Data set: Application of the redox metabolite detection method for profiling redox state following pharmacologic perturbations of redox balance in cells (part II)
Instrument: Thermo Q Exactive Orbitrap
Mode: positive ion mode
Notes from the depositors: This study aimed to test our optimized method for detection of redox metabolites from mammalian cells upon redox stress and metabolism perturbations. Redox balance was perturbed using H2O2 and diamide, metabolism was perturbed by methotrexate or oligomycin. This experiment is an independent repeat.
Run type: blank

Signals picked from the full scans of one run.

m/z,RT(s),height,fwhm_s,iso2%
156.076,729,2.1e4,9,-
179.063,729,2.0e4,9,-
155.118,732,3.9e4,166,-
117.091,732,3.7e4,101,-
126.055,732,3.6e4,42,-
199.930,732,3.3e4,15,-
239.128,732,2.9e4,15,-
440.266,732,2.9e4,18,-
236.164,732,2.3e4,11,-
251.070,734,2.5e4,11,-
169.086,734,2.4e4,13,-
367.294,734,2.4e4,20,-
175.119,734,2.3e4,9,-
224.164,736,3.6e4,31,-
582.271,736,3.4e4,20,-
262.143,736,3.1e4,31,-
350.326,736,2.9e4,15,-
166.064,736,2.8e4,11,-
127.112,736,2.3e4,11,-
183.028,736,2.3e4,11,-
204.226,736,2.0e4,9,-
102.091,738,3.5e4,20,-
663.451,738,2.8e4,31,-
84.011,738,2.7e4,20,-
168.123,738,2.7e4,11,-
223.180,738,2.4e4,26,-
191.127,738,2.0e4,9,-
464.143,740,3.2e4,33,-
159.168,740,2.9e4,15,-
353.120,740,2.4e4,15,-
222.112,740,2.3e4,9,-
265.179,742,4.0e4,210,-
664.458,742,4.0e4,46,-
183.101,742,3.8e4,28,-
135.080,742,3.4e4,18,-
198.123,742,3.1e4,28,-
140.082,742,3.0e4,92,-
357.282,742,2.9e4,68,-
460.268,742,2.9e4,9,-
83.060,742,2.8e4,13,-
121.076,742,2.8e4,22,-
314.146,742,2.3e4,11,-
141.138,742,2.3e4,9,-
121.101,742,2.2e4,9,-
166.975,742,2.2e4,9,-
158.117,742,2.1e4,13,-
116.070,742,1.9e4,15,-
156.077,742,1.8e4,11,-
212.086,745,4.2e4,18,-
159.149,745,3.7e4,53,-
142.086,745,3.4e4,31,-
128.070,745,3.2e4,57,-
758.218,745,3.2e4,28,-
158.081,745,3.0e4,15,-
144.174,745,2.8e4,11,-
256.175,745,2.8e4,31,-
127.075,745,2.8e4,15,-
471.104,745,2.8e4,11,-
89.107,745,2.3e4,18,-
436.341,747,3.5e4,15,-
156.138,747,2.5e4,9,-
198.905,747,2.5e4,42,-
195.088,747,2.3e4,22,-
444.331,749,3.0e4,44,-
180.102,749,3.0e4,59,-
214.180,749,2.9e4,22,-
179.990,749,2.3e4,9,-
157.086,749,2.2e4,13,-
186.149,751,3.3e4,118,-
113.115,751,3.3e4,68,-
116.107,751,3.3e4,13,-
302.868,751,3.1e4,15,-
100.076,751,3.1e4,20,-
177.148,751,3.0e4,46,-
166.064,751,2.9e4,15,-
148.172,751,2.5e4,15,-
222.952,751,2.5e4,9,-
136.076,751,2.4e4,26,-
138.055,751,2.4e4,18,-
415.041,751,2.3e4,13,-
197.153,753,3.9e4,142,-
314.146,753,2.5e4,13,-
290.034,753,2.3e4,15,-
193.094,753,2.1e4,9,-
217.107,756,3.6e4,33,-
102.091,756,2.7e4,55,-
252.122,756,2.6e4,11,-
204.226,756,2.5e4,9,-
215.157,758,4.1e4,57,-
201.159,758,3.6e4,11,-
318.901,758,3.4e4,31,-
415.210,758,3.3e4,81,-
74.060,758,3.0e4,18,-
195.088,758,3.0e4,44,-
84.011,758,2.8e4,24,-
222.911,758,2.6e4,13,-
332.005,758,2.3e4,11,-
294.205,758,2.3e4,13,-
167.034,758,2.2e4,13,-
218.955,760,3.1e4,37,-
